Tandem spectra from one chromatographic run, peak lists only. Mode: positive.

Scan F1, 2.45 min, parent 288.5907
110.036=100 / 116.034=77 / 251.073=48 / 223.087=37 / 86.069=28 / 178.079=23 / 252.076=8 / 111.039=6
224.089=5

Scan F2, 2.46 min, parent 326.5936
244.046=100 / 185.101=39 / 86.066=36 / 169.075=24 / 128.062=22 / 147.025=20 / 213.087=19 / 227.025=16
310.107=16 / 197.061=13 / 130.005=12 / 245.049=12 / 84.014=7 / 217.044=7 / 116.031=7 / 213.050=6
186.103=5

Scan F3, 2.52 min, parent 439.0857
326.054=100 / 229.047=87 / 211.044=69 / 183.062=41 / 439.087=34 / 86.054=30 / 327.057=19 / 230.048=10
98.012=9 / 125.995=7 / 212.047=7 / 324.076=6 / 120.023=6 / 116.015=5

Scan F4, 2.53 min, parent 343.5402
229.045=100 / 116.015=51 / 214.028=28 / 86.055=23 / 142.029=20 / 186.045=15 / 183.062=13 / 156.018=12
169.026=12 / 127.025=11 / 112.032=11 / 110.018=10 / 311.035=10 / 155.006=9 / 197.012=8 / 217.037=8
197.033=7 / 215.030=7

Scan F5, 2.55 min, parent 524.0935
197.034=100 / 312.042=99 / 169.052=75 / 310.064=40 / 409.086=35 / 116.014=31 / 185.076=23 / 213.057=21
313.045=18 / 86.054=14 / 198.038=12 / 381.102=11 / 524.094=10 / 215.034=9 / 410.087=8 / 425.072=8
263.013=7 / 170.053=7

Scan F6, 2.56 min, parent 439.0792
211.042=100 / 439.079=92 / 324.071=64 / 183.060=57 / 86.053=39 / 229.044=37 / 326.049=34 / 116.014=23
212.044=10 / 325.074=10 / 184.063=6 / 213.055=5 / 327.049=5 / 98.012=5 / 296.091=5 / 125.993=4
230.046=4

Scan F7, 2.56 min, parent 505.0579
229.044=100 / 136.009=17 / 230.046=11 / 249.039=11 / 86.054=6

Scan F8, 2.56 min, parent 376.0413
229.044=100 / 376.041=34 / 120.022=31 / 217.029=20 / 245.010=18 / 230.046=10 / 185.075=9 / 86.053=8
213.055=5

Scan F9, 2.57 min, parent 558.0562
360.016=100 / 361.018=25 / 263.010=24

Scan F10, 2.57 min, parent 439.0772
211.041=100 / 439.077=92 / 324.070=64 / 183.059=60 / 86.053=51 / 229.042=47 / 326.048=39 / 116.013=26
325.072=10 / 213.056=10 / 212.044=9 / 184.062=6 / 327.051=6 / 98.011=5 / 230.044=5 / 185.074=4
296.089=4

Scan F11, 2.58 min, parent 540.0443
215.034=100 / 200.041=70 / 228.022=22 / 86.053=21 / 183.059=17 / 211.041=12 / 216.036=12 / 155.041=12
308.045=10 / 141.033=9 / 183.023=8 / 201.043=7 / 316.033=7 / 418.037=7 / 409.044=6 / 537.040=5
195.018=5 / 230.001=4

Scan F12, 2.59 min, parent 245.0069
245.007=100 / 120.020=48 / 153.997=35 / 217.025=9 / 98.010=7 / 172.027=4 / 152.989=3 / 121.023=3
154.998=3

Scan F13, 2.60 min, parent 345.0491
110.015=100 / 251.025=78 / 229.040=68 / 223.044=59 / 178.044=37 / 116.012=35 / 86.052=27 / 252.027=13
165.977=9 / 230.044=8 / 137.996=7 / 111.018=6 / 224.047=6 / 234.008=6 / 217.041=6 / 183.058=5
206.027=5 / 179.046=5

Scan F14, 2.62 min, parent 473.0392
229.040=100 / 217.025=16 / 245.006=12 / 230.043=11 / 120.020=8 / 473.039=8 / 376.034=7

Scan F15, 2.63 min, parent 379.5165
118.026=100 / 245.005=69 / 217.023=64 / 344.008=62 / 226.987=60 / 143.046=57 / 102.003=50 / 171.025=43
268.029=39 / 120.020=27 / 229.002=23 / 199.007=22 / 84.001=20 / 326.007=16 / 141.030=13 / 86.052=12
244.008=12 / 316.005=11

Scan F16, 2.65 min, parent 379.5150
344.007=100 / 217.024=99 / 118.025=99 / 120.020=93 / 226.986=88 / 245.003=71 / 143.044=61 / 86.052=53
116.010=50 / 244.001=42 / 183.018=41 / 102.000=41 / 171.024=41 / 199.006=40 / 268.028=39 / 110.014=37
84.001=31 / 229.038=30

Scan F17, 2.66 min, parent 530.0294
229.039=100 / 127.022=25 / 155.002=20 / 530.030=17 / 230.041=13 / 301.998=10 / 376.033=8 / 120.019=7

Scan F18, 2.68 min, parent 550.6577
230.057=100 / 136.042=25 / 155.043=18 / 365.129=17 / 235.086=15 / 217.080=14 / 337.141=12 / 231.060=10
213.034=9 / 183.104=9 / 263.074=8 / 245.068=7 / 252.073=5 / 127.054=4 / 120.050=4

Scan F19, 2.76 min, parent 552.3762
552.377=100 / 229.155=96 / 324.228=34 / 211.144=34 / 183.149=22 / 86.095=14 / 342.239=12 / 230.158=11
439.294=8 / 230.112=8 / 325.232=6 / 184.152=5

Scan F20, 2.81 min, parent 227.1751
227.175=100 / 86.095=70 / 182.154=24 / 154.157=16 / 114.090=11 / 199.178=10 / 183.091=4 / 115.094=3
126.089=3

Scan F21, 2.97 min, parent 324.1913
324.192=100 / 179.117=48 / 207.112=32 / 151.123=18 / 178.081=13 / 150.077=12 / 137.069=8 / 151.085=8
180.122=8 / 120.080=6 / 138.078=5 / 123.089=4 / 167.118=4 / 208.117=4 / 121.073=4 / 152.091=4
109.070=2 / 132.077=2

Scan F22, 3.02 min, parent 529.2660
255.112=100 / 227.118=73 / 283.107=54 / 130.064=38 / 229.154=29 / 256.114=15 / 380.160=14 / 228.119=11
284.111=9 / 230.158=4 / 381.165=4

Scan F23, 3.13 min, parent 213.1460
213.146=100 / 149.132=2 / 184.148=2 / 87.103=2 / 107.080=2 / 150.092=2 / 139.129=1 / 87.089=1
185.160=1 / 168.100=1 / 211.264=1 / 120.067=1 / 199.085=1

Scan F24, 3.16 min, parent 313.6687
273.135=100 / 116.069=77 / 178.060=76 / 301.129=70 / 206.056=43 / 160.049=18 / 86.094=14 / 274.137=14
188.046=9 / 302.135=9 / 179.063=8 / 205.073=7 / 183.150=7 / 255.122=6 / 117.072=6 / 207.058=4

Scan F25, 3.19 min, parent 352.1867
235.107=100 / 179.117=74 / 352.185=45 / 236.110=13 / 123.053=8 / 180.118=8 / 137.106=7 / 207.112=7

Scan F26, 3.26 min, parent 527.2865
200.070=100 / 299.138=47 / 271.143=33 / 229.154=23 / 172.075=15 / 201.074=12 / 300.140=8 / 272.147=6

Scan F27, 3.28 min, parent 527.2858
200.071=100 / 299.138=54 / 271.144=51 / 229.154=36 / 172.076=17 / 201.074=17 / 300.148=11 / 272.145=6
86.094=6 / 230.155=5 / 185.047=5 / 144.079=5 / 116.069=5 / 145.063=5

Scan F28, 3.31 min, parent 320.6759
287.153=100 / 315.145=68 / 116.069=54 / 192.075=47 / 220.072=27 / 183.150=23 / 174.064=14 / 86.094=13
193.076=12 / 146.072=12 / 316.142=12 / 147.056=9 / 262.153=9 / 289.157=9 / 202.056=8 / 119.056=8
152.069=8 / 231.083=7

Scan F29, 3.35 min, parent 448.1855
448.187=100 / 420.190=37 / 188.071=37 / 130.066=34 / 402.185=32 / 206.117=32 / 193.098=32 / 169.075=31
215.085=28 / 207.117=26 / 116.072=26 / 168.078=26 / 170.093=23 / 221.091=19 / 216.099=18 / 421.196=18
255.113=18 / 233.126=16

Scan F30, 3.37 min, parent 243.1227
113.058=100 / 86.094=52 / 198.150=24 / 120.080=23 / 154.076=13 / 114.059=8 / 85.062=7 / 225.140=7
83.997=6 / 210.078=6 / 224.080=6 / 228.100=6 / 131.052=6 / 212.104=5 / 115.110=5 / 108.042=5
197.128=5 / 241.171=5

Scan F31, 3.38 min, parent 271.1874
271.186=100 / 159.066=6 / 228.139=4 / 122.110=3 / 209.153=3 / 174.012=3 / 201.132=3 / 169.096=3
248.126=3 / 227.155=3 / 234.046=3 / 238.901=3 / 88.076=2 / 256.242=2 / 107.083=2 / 247.091=2
238.757=2 / 106.089=2

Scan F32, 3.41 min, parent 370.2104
273.134=100 / 301.130=77 / 229.154=76 / 178.060=46 / 206.056=33 / 274.137=16 / 183.148=15 / 86.095=15
230.158=15 / 160.049=12 / 188.044=10 / 302.133=8 / 211.141=7 / 207.056=5 / 179.066=4

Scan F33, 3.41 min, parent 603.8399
230.112=100 / 344.173=50 / 154.124=49 / 245.126=34 / 183.148=32 / 199.105=29 / 252.131=25 / 326.207=22
275.106=19 / 86.096=18 / 472.233=18 / 337.228=17 / 101.069=16 / 389.187=16 / 583.329=16 / 211.142=16
227.100=16 / 231.117=16

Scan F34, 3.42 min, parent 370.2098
273.133=100 / 229.153=76 / 301.129=66 / 178.060=39 / 206.055=28 / 183.147=20 / 274.137=16 / 86.094=15
302.129=12 / 188.044=9 / 211.144=9 / 160.049=9 / 230.157=8 / 242.138=5 / 132.101=4

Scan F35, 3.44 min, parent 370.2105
273.134=100 / 229.154=83 / 301.128=64 / 178.059=52 / 206.056=46 / 274.141=16 / 183.147=15 / 86.095=14
230.158=11 / 160.049=11 / 188.047=9 / 302.133=8 / 211.142=7 / 144.081=6 / 217.069=6 / 269.138=6
179.065=6 / 268.131=5

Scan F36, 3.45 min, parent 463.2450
193.096=100 / 299.139=84 / 120.082=34 / 229.154=24 / 300.141=20 / 107.048=13 / 384.238=10 / 383.220=10
399.199=10 / 217.132=9 / 155.081=8 / 194.104=8 / 400.209=7 / 215.139=7 / 230.160=7 / 348.160=7
116.068=6 / 168.139=6

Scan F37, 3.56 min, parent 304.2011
304.203=100 / 248.140=33 / 201.099=11 / 77.020=10 / 82.063=9 / 181.088=9 / 149.056=9 / 91.052=9
189.107=9 / 177.069=8 / 214.087=8 / 190.081=8 / 136.075=7 / 163.091=7 / 209.075=7 / 302.150=7
232.104=7 / 260.109=7

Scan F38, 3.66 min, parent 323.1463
323.148=100 / 276.136=33 / 277.141=9 / 131.086=6 / 248.146=5 / 114.063=4 / 283.113=3 / 255.101=3
316.138=3 / 185.148=3 / 211.145=3 / 249.149=3 / 250.147=3 / 155.124=3 / 185.012=3 / 289.101=3
231.079=3 / 272.110=3

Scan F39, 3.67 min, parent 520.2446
520.242=100 / 463.699=44 / 464.206=25 / 86.094=14 / 464.705=12 / 358.146=9 / 211.140=8 / 229.149=8
250.160=8 / 119.048=7 / 136.074=7 / 249.162=7 / 289.155=5 / 333.156=5 / 145.045=5 / 418.147=5
168.035=5 / 207.095=5

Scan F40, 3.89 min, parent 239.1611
239.163=100 / 197.131=15 / 169.080=10 / 133.986=10 / 226.058=10 / 193.121=9 / 209.082=9 / 216.980=8
110.070=8 / 216.089=8 / 221.196=6 / 132.956=6

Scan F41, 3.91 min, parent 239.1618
239.160=100 / 197.133=13 / 229.087=6 / 124.027=6 / 133.067=6 / 212.079=5 / 226.084=5 / 225.047=5
224.058=5 / 215.114=4 / 143.143=4 / 217.118=4 / 143.958=4 / 190.156=4 / 181.160=4 / 185.967=3
218.039=3 / 126.049=3

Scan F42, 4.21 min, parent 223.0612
209.009=100 / 207.030=51 / 178.119=49 / 165.946=46 / 154.080=42 / 189.092=41 / 212.038=38 / 214.983=38
178.160=33 / 155.116=31 / 196.965=28 / 107.082=27 / 118.922=27 / 200.030=27 / 124.068=26 / 167.017=26
181.953=26 / 130.065=25

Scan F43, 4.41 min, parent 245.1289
245.130=100 / 120.081=38 / 154.074=27 / 203.107=12 / 217.100=10 / 198.144=9 / 213.086=9 / 219.007=9
203.054=9 / 187.026=9 / 184.063=8 / 171.080=8 / 227.790=8 / 173.135=7 / 100.987=7 / 137.067=7
170.088=7 / 235.073=7

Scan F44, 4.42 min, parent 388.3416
388.342=100 / 269.249=92 / 270.254=45 / 255.232=26 / 271.255=21 / 255.084=16 / 263.080=16 / 215.003=15
208.067=14 / 266.030=14 / 202.027=14 / 271.097=14 / 313.204=14 / 83.083=13 / 329.080=13 / 105.066=12
248.091=12 / 203.012=12

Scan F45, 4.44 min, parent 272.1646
272.164=100 / 157.088=29 / 156.077=23 / 170.097=22 / 158.094=20 / 143.071=9 / 248.124=9 / 194.003=6
236.080=6 / 144.073=6 / 197.120=6 / 84.958=5 / 167.993=5 / 209.136=5 / 241.124=5 / 169.092=5
233.122=4 / 117.060=4

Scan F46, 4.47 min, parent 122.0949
105.068=100 / 122.097=15 / 79.055=14 / 104.060=9 / 79.031=6

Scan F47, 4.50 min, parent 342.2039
342.209=100 / 317.104=11 / 95.001=10 / 330.669=10 / 292.098=10 / 86.100=9 / 154.064=9 / 339.090=8
74.923=8 / 152.997=7 / 156.086=7 / 197.128=7 / 105.033=7 / 169.988=7 / 248.994=7 / 178.129=6
323.663=6 / 281.163=6

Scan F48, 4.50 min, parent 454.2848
255.232=100 / 454.282=44 / 256.236=11

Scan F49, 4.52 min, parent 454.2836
255.230=100 / 454.287=40 / 256.243=21 / 211.141=10 / 374.324=9 / 254.934=8 / 275.028=7 / 136.090=7
243.132=7 / 378.138=7 / 393.157=6 / 215.037=6 / 385.106=6 / 347.062=6 / 309.118=6 / 349.170=6
171.034=5 / 259.022=5

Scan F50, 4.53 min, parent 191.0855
191.086=100 / 189.071=54 / 166.911=11 / 115.056=11 / 133.054=11 / 105.068=10 / 146.099=7 / 121.963=7
156.082=7 / 80.945=7 / 166.076=7 / 178.039=5

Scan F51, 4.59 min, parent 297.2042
297.207=100 / 269.824=13 / 162.014=13 / 93.068=12 / 80.947=11 / 197.119=11 / 244.206=11 / 249.038=11
273.160=11 / 133.063=10 / 182.074=10 / 186.004=9 / 291.067=9 / 218.981=8 / 278.154=8 / 152.029=8
169.037=8 / 151.038=7

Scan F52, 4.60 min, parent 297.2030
297.202=100 / 158.199=15 / 149.027=12 / 273.138=12 / 181.072=12 / 256.177=12 / 197.133=11 / 205.005=11
99.046=10 / 262.129=10 / 275.094=10 / 137.131=9 / 253.041=9 / 257.238=9 / 292.141=9 / 197.037=9
255.141=9 / 154.049=8

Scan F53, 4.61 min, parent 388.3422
388.342=100 / 132.102=46 / 283.264=32 / 284.265=9 / 88.075=6 / 133.105=3 / 114.097=2 / 264.016=2
345.151=2

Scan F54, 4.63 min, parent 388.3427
388.342=100 / 283.263=28 / 132.101=19 / 114.091=7 / 189.981=3 / 259.020=3 / 303.125=3 / 303.185=3
284.259=3 / 139.001=3 / 198.133=3 / 210.152=3 / 252.989=3 / 371.266=3 / 178.077=3 / 164.083=2
283.207=2 / 88.077=2

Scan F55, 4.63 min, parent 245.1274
120.082=100 / 245.128=75 / 124.088=23 / 229.145=16 / 212.139=16 / 172.112=12 / 190.125=12 / 200.063=12
204.059=12 / 182.097=11 / 206.103=10 / 167.018=10 / 162.085=9 / 163.999=9 / 211.146=9 / 121.075=8
135.989=8 / 137.068=8

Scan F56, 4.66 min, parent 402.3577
283.263=100 / 402.359=73 / 284.267=15 / 85.101=4

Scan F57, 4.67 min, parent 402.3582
402.359=100 / 283.263=90 / 284.267=15

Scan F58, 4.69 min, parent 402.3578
283.263=100 / 402.358=99 / 284.266=18

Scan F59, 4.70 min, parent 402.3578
402.358=100 / 283.263=87 / 284.267=16

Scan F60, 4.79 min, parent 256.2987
256.301=100 / 116.062=15 / 233.095=15 / 169.154=14 / 127.110=13 / 161.071=12 / 214.947=12 / 215.195=11
198.026=11 / 96.079=10 / 187.988=10 / 137.096=10 / 85.094=10 / 197.128=9 / 203.937=9 / 137.130=9
149.013=9 / 216.030=8

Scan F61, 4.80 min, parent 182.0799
182.082=100 / 138.076=17 / 140.070=14 / 110.068=13 / 123.086=9 / 140.089=9 / 109.036=8 / 155.135=8
163.064=7 / 98.058=7 / 158.909=7 / 163.083=7 / 86.092=7 / 138.051=7 / 153.126=7 / 111.085=6
135.088=6 / 151.124=6

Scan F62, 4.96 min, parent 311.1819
311.184=100 / 130.048=6 / 115.037=6 / 197.134=6 / 98.061=5 / 209.095=5 / 167.122=4 / 112.121=4
199.018=4 / 242.031=4 / 132.977=4 / 155.154=4 / 182.113=4 / 237.114=4 / 248.994=4 / 217.935=3
241.082=3 / 151.077=3

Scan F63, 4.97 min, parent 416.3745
297.280=100 / 416.374=90 / 298.282=23

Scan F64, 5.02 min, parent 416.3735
416.375=100 / 283.263=67 / 297.277=41 / 284.262=10 / 221.068=6 / 414.384=6 / 267.086=5 / 202.077=5
324.046=5 / 361.119=5 / 388.892=4 / 284.231=4 / 187.107=4 / 215.108=4 / 351.125=4 / 303.123=4
286.322=4 / 293.059=4

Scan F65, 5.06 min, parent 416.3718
283.263=100 / 416.373=71 / 297.274=21 / 284.262=21 / 283.224=8 / 283.188=8 / 237.045=6 / 95.076=6
212.999=6 / 232.908=6 / 391.848=6 / 273.965=6 / 247.118=6 / 338.748=6 / 414.388=6 / 99.079=5
246.914=5 / 285.267=5

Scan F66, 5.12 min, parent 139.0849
139.086=100 / 121.077=22 / 109.076=10 / 125.057=5 / 126.882=4 / 107.058=4 / 122.082=3 / 97.043=2

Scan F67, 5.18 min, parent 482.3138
283.263=100 / 482.315=50 / 284.265=18 / 244.085=6 / 402.357=5

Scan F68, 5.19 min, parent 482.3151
283.263=100 / 482.314=51 / 284.267=14 / 402.356=6 / 244.085=4

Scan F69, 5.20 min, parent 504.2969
504.299=100 / 283.263=52 / 102.091=22 / 284.268=13 / 380.313=13 / 381.317=8 / 167.082=6 / 255.040=6
369.145=5 / 244.131=5 / 317.214=5 / 375.950=5 / 502.334=5 / 501.798=4 / 81.070=4 / 185.985=4
414.687=4 / 415.109=4

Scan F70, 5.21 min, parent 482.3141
283.264=100 / 482.316=45 / 284.264=18 / 402.363=7 / 244.085=6

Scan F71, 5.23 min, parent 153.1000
153.101=100 / 123.090=24 / 135.093=23 / 95.067=15 / 110.062=13 / 112.910=13 / 124.024=12 / 111.065=10

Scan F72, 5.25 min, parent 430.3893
430.389=100 / 311.295=84 / 312.298=20

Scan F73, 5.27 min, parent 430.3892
430.390=100 / 311.294=94 / 312.298=16

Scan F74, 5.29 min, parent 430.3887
430.389=100 / 311.294=89 / 312.298=16

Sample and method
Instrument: maXis 4G
Study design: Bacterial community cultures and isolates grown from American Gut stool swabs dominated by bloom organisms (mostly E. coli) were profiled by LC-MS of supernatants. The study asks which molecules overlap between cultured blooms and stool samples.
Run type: blank
Dataset: AMG Bloom Attack
Tags: bacteria, cultures, bloom
Repository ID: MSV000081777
